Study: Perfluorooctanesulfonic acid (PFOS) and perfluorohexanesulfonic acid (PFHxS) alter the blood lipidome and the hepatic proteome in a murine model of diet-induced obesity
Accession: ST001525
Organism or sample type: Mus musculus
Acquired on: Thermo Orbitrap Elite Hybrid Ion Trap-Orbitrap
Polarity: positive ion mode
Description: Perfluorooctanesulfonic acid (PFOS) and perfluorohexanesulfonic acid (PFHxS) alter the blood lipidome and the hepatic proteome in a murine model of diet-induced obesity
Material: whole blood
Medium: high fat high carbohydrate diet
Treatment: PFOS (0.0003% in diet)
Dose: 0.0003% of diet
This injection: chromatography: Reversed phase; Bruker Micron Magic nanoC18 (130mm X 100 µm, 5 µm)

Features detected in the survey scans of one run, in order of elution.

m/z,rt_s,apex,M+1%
648.380,1992,2.5e3,-
660.908,1992,2.5e3,-
704.934,1992,2.4e3,-
691.919,1992,2.4e3,-
631.413,1992,2.4e3,-
760.982,1992,2.4e3,-
655.884,1992,2.3e3,-
760.449,1992,2.3e3,-
713.931,1992,2.3e3,-
724.968,1992,2.3e3,-
721.422,1992,2.2e3,-
659.431,1992,1.8e3,-
788.484,1992,1.8e3,-
790.491,1992,1.8e3,-
625.880,1992,1.7e3,-
689.456,1992,1.6e3,-
768.994,1992,1.5e3,-
589.864,1992,1.5e3,-
818.510,1992,1.4e3,-
639.897,1992,1.3e3,-
581.352,1992,1.3e3,-
688.939,1995,6.8e3,-
732.965,1995,5.7e3,-
644.913,1995,5.5e3,63
700.431,1995,4.6e3,-
719.465,1995,4.3e3,-
697.452,1995,4.2e3,73
768.477,1995,2.9e3,-
680.942,1995,2.9e3,-
763.491,1995,2.7e3,-
600.886,1995,2.5e3,-
757.456,1995,2.1e3,-
578.874,1995,2.1e3,-
726.947,1995,1.9e3,109
677.897,1995,1.8e3,-
711.468,1995,1.8e3,-
713.447,1995,1.6e3,-
677.364,1995,1.6e3,-
478.208,1995,1.5e3,-
699.377,1995,1.5e3,-
675.438,1997,4.5e3,-
399.199,1997,2.4e3,-
647.408,1997,2.0e3,-
763.430,1997,1.8e3,-
594.869,1997,1.7e3,-
625.394,1997,1.7e3,-
683.922,1997,1.7e3,-
666.411,1997,1.6e3,-
608.338,1997,1.5e3,-
577.334,1997,1.5e3,-
614.857,1997,1.5e3,-
691.434,1997,1.5e3,-
655.903,1998,4.9e3,69
633.890,1998,3.9e3,-
630.884,1998,1.8e3,-
592.342,1998,1.8e3,-
505.286,1998,1.6e3,-
533.097,1998,1.5e3,-
468.102,2003,1.4e4,-
541.120,2003,9.9e3,40
672.427,2003,3.8e3,-
623.401,2003,2.5e3,-
633.369,2003,2.5e3,-
667.930,2003,2.1e3,-
636.916,2003,2.0e3,-
777.493,2003,2.0e3,-
666.373,2003,1.7e3,-
727.948,2003,1.5e3,-
534.637,2003,1.4e3,-
741.979,2005,2.6e3,-
594.341,2005,2.0e3,-
768.979,2005,1.9e3,-
605.860,2005,1.6e3,-
642.405,2005,1.5e3,-
645.916,2005,1.5e3,-
651.390,2005,1.4e3,-
401.214,2007,2.4e3,-
616.882,2007,1.9e3,-
672.899,2007,1.5e3,-
680.394,2011,4.4e3,-
722.444,2011,4.1e3,-
441.072,2011,3.4e3,-
479.298,2011,2.3e3,-
383.080,2011,2.1e3,-
593.329,2011,1.9e3,-
694.912,2011,1.7e3,-
656.907,2011,1.4e3,-
393.298,2012,2.7e4,19
425.287,2012,1.6e4,-
431.261,2012,1.5e4,20
357.203,2012,5.9e3,-
441.297,2012,5.7e3,29
503.318,2012,5.0e3,-
419.240,2012,4.8e3,-
373.199,2012,4.4e3,-
363.177,2012,3.9e3,-
477.282,2012,2.9e3,-
383.204,2012,2.7e3,-
379.172,2012,2.3e3,-
369.188,2012,2.3e3,-
353.157,2012,2.3e3,-
469.328,2012,2.2e3,-
421.220,2012,2.1e3,-
365.105,2012,2.1e3,-
350.987,2012,2.1e3,-
519.313,2012,1.9e3,-
414.080,2012,1.9e3,-
564.342,2012,1.7e3,-
421.328,2012,1.7e3,-
447.271,2012,1.7e3,-
565.070,2012,1.6e3,-
375.214,2015,2.2e4,-
414.269,2015,1.0e4,-
469.098,2015,8.9e3,-
351.178,2015,6.4e3,-
367.209,2015,2.8e3,-
367.173,2015,2.8e3,-
393.083,2015,2.3e3,-
559.323,2015,1.7e3,-
563.089,2015,1.7e3,-
395.168,2015,1.6e3,-
633.368,2018,2.6e3,-
353.194,2018,2.3e3,-
357.072,2020,1.3e4,-
678.920,2020,2.1e3,-
433.256,2020,1.9e3,-
616.373,2020,1.9e3,-
696.389,2020,1.7e3,-
747.481,2020,1.6e3,-
625.894,2020,1.5e3,-
733.481,2020,1.5e3,-
377.230,2021,8.4e3,21
393.225,2021,3.7e3,-
475.266,2021,2.6e3,-
409.219,2021,2.5e3,-
407.204,2021,2.3e3,-
365.230,2021,2.1e3,-
387.250,2021,2.1e3,-
373.256,2021,1.8e3,-
503.134,2023,3.5e3,-
445.241,2023,2.7e3,-
351.142,2023,2.0e3,-
431.240,2023,1.8e3,-
475.018,2023,1.8e3,-
610.311,2023,1.8e3,-
369.225,2023,1.5e3,-
677.916,2026,5.4e3,-
721.942,2026,5.3e3,-
653.425,2026,3.2e3,77
611.876,2026,2.7e3,62
363.141,2026,1.9e3,-
674.376,2026,1.9e3,-
397.183,2026,1.8e3,-
371.240,2026,1.6e3,-
455.225,2028,1.6e4,-
359.240,2028,4.2e3,-
373.220,2028,3.7e3,-
461.287,2028,3.5e3,-
391.209,2028,3.3e3,-
361.198,2028,3.2e3,-
405.224,2028,2.3e3,-
360.264,2028,2.2e3,-
385.219,2028,1.7e3,-
657.365,2028,1.6e3,-
371.183,2028,1.5e3,-
437.193,2030,1.5e4,23
491.051,2030,7.3e3,28
381.261,2030,5.4e3,-
399.240,2030,3.6e3,-
389.193,2030,3.2e3,-
395.259,2030,2.9e3,-
395.204,2030,1.8e3,-
405.188,2030,1.7e3,-
527.331,2030,1.5e3,-
373.235,2030,1.5e3,-
365.193,2031,5.3e3,-
365.136,2031,4.6e3,-
427.194,2031,2.6e3,-
379.209,2031,2.2e3,-
361.162,2031,2.1e3,-
763.992,2031,2.0e3,-
534.970,2031,2.0e3,-
700.932,2031,1.9e3,-
381.021,2031,1.6e3,-
785.503,2031,1.4e3,-
359.219,2033,8.1e3,-
414.061,2033,4.3e3,-
385.235,2033,3.6e3,-
381.188,2033,2.9e3,-
377.193,2033,2.7e3,-
365.157,2033,2.5e3,-
677.896,2033,1.8e3,-
382.283,2033,1.6e3,-
433.219,2033,1.5e3,-
711.969,2033,1.5e3,-
355.281,2033,1.4e3,-
353.146,2036,2.6e3,-
570.360,2036,2.4e3,-
625.392,2036,1.7e3,-
401.230,2039,3.8e3,-
459.271,2039,3.0e3,-
352.267,2039,2.7e3,-
634.392,2039,2.5e3,-
417.224,2039,2.0e3,-
375.178,2039,2.0e3,-
655.882,2039,1.9e3,-
487.302,2039,1.9e3,-
875.574,2039,1.5e3,-
606.359,2039,1.4e3,-
453.173,2039,1.3e3,-
455.225,2042,1.6e4,-
415.232,2042,4.3e3,-
443.276,2042,2.7e3,-
427.282,2042,2.1e3,-
722.946,2042,1.9e3,-
383.156,2042,1.9e3,-
389.251,2045,2.0e4,-
353.172,2045,1.3e4,-
367.136,2045,1.3e4,-
351.214,2045,6.7e3,-
425.215,2045,4.7e3,-
426.291,2045,2.9e3,-
358.248,2045,2.1e3,-
512.342,2045,1.7e3,-
603.362,2045,1.6e3,-
375.155,2049,1.3e4,-
374.114,2049,1.2e4,-
441.151,2049,1.0e4,-
353.230,2049,8.5e3,-
371.327,2049,5.8e3,-
399.021,2049,4.2e3,-
407.240,2049,3.8e3,-
658.929,2049,2.1e3,-
425.267,2049,2.0e3,-
481.816,2049,1.9e3,-
365.266,2049,1.8e3,-
489.266,2049,1.4e3,-
393.014,2053,2.0e4,-
449.167,2053,1.9e4,18
421.256,2053,1.7e4,-
501.077,2053,9.4e3,-
371.123,2053,8.4e3,-
353.040,2053,5.7e3,-
389.112,2053,5.5e3,-
480.157,2053,5.2e3,37
473.038,2053,4.0e3,-
424.263,2053,3.7e3,-
552.329,2053,2.7e3,-
431.068,2053,2.1e3,-
394.289,2053,2.0e3,-
359.182,2053,1.9e3,-
760.981,2053,1.8e3,-
447.099,2053,1.7e3,-
371.240,2058,8.5e3,-
429.246,2058,5.5e3,-
375.047,2058,4.1e3,-
375.097,2058,3.7e3,-
492.807,2058,3.0e3,-
371.163,2058,3.0e3,-
448.781,2058,2.5e3,-
415.211,2058,2.3e3,-
514.820,2058,2.2e3,-
460.951,2058,2.1e3,-
531.129,2062,1.8e4,27
563.375,2062,8.2e3,-
443.150,2062,4.9e3,-
489.088,2062,3.8e3,-
362.914,2062,2.9e3,-
470.794,2062,2.6e3,-
537.148,2066,1.6e3,-
457.256,2066,1.5e3,-
372.203,2068,1.0e4,-
463.303,2068,5.7e3,-
407.233,2068,2.5e3,-
417.261,2068,2.2e3,-
563.088,2068,1.9e3,-
606.388,2068,1.7e3,-
694.911,2071,2.6e3,-
685.201,2071,2.1e3,-
726.469,2071,2.0e3,-
757.455,2071,1.9e3,-
776.990,2071,1.8e3,-
487.093,2073,1.9e4,33
441.152,2073,2.9e3,-
658.883,2073,2.7e3,-
636.869,2073,2.2e3,-
415.069,2076,3.1e3,-
373.256,2076,2.4e3,-
403.280,2076,2.1e3,-
362.238,2076,2.1e3,-
692.389,2076,2.0e3,-
760.980,2076,1.8e3,-
417.282,2076,1.7e3,-
490.106,2076,1.7e3,-
473.272,2078,6.0e3,-
475.287,2078,2.8e3,-
393.083,2078,2.1e3,-
368.103,2080,2.6e3,-
787.981,2080,2.2e3,-
370.314,2080,2.1e3,-
543.328,2080,2.0e3,-
423.235,2080,1.9e3,-
403.963,2080,1.7e3,-
504.118,2082,2.6e4,27
830.545,2082,6.8e3,-
746.934,2082,2.2e3,-
875.574,2082,2.2e3,-
460.951,2082,2.1e3,-
768.446,2082,2.0e3,-
462.213,2082,1.9e3,-
421.256,2086,1.9e3,-
524.274,2086,1.8e3,-
363.214,2088,3.4e3,-
738.937,2088,2.4e3,-
357.146,2088,2.4e3,-
758.472,2088,2.2e3,-
429.747,2088,2.0e3,-
879.526,2090,4.4e3,-
399.271,2090,3.4e3,-
419.277,2090,2.5e3,-
531.349,2090,2.4e3,-
437.236,2093,9.5e3,-
546.352,2093,6.9e3,30
403.245,2093,5.7e3,-
435.134,2093,4.6e3,-
517.298,2093,4.2e3,-
576.328,2093,2.4e3,-
439.230,2093,2.3e3,-
705.933,2093,2.2e3,-
539.309,2093,2.0e3,-
648.363,2093,1.7e3,-
481.262,2096,7.1e3,-
387.235,2096,3.3e3,-
608.837,2096,3.0e3,-
564.310,2096,3.0e3,-
718.904,2096,2.0e3,-
551.306,2096,1.8e3,-
632.355,2098,1.9e3,-
415.254,2098,1.7e3,-
847.448,2098,1.7e3,-
425.157,2100,1.5e4,-
638.893,2100,5.5e3,66
674.375,2100,5.4e3,-
501.086,2100,5.3e3,-
616.880,2100,4.6e3,93
564.341,2100,4.4e3,-
489.303,2100,3.5e3,-
935.500,2100,3.3e3,-
869.492,2100,3.2e3,-
891.474,2100,2.8e3,-
583.845,2100,2.8e3,-
699.406,2100,2.7e3,-
507.279,2100,2.4e3,-
825.466,2100,2.4e3,-
603.881,2100,1.9e3,-
674.406,2104,8.3e3,62
630.380,2104,7.8e3,52
660.906,2104,7.6e3,66
608.367,2104,7.2e3,61
649.884,2104,6.0e3,77
957.545,2104,5.8e3,48
627.871,2104,5.6e3,70
691.433,2104,5.1e3,90
704.932,2104,5.1e3,117
525.287,2104,4.9e3,-
586.354,2104,4.9e3,58
696.389,2104,4.5e3,75
669.419,2104,4.5e3,105
630.349,2104,4.5e3,67
419.227,2104,4.4e3,-
913.518,2104,4.4e3,42
1067.579,2104,4.3e3,51
647.407,2104,4.3e3,96
608.336,2104,4.1e3,-
1023.553,2104,4.1e3,49
605.858,2104,3.9e3,77
594.867,2104,3.9e3,-
979.527,2104,3.9e3,53
586.323,2104,3.7e3,52
641.371,2104,3.6e3,-
619.357,2104,3.6e3,52
831.548,2104,3.4e3,-
692.405,2104,3.4e3,-
740.445,2104,3.0e3,-
457.099,2104,2.4e3,-
677.362,2104,2.3e3,-
611.354,2104,2.1e3,-
393.210,2108,9.3e3,-
786.519,2108,9.2e3,-
652.393,2108,9.0e3,59
696.419,2108,7.0e3,70
693.910,2108,6.5e3,93
1045.597,2108,6.2e3,47
1001.570,2108,5.5e3,45
682.919,2108,5.4e3,74
652.362,2108,5.1e3,75
1089.623,2108,5.0e3,57
532.113,2108,5.0e3,-
685.396,2108,4.3e3,-
718.401,2108,4.2e3,-
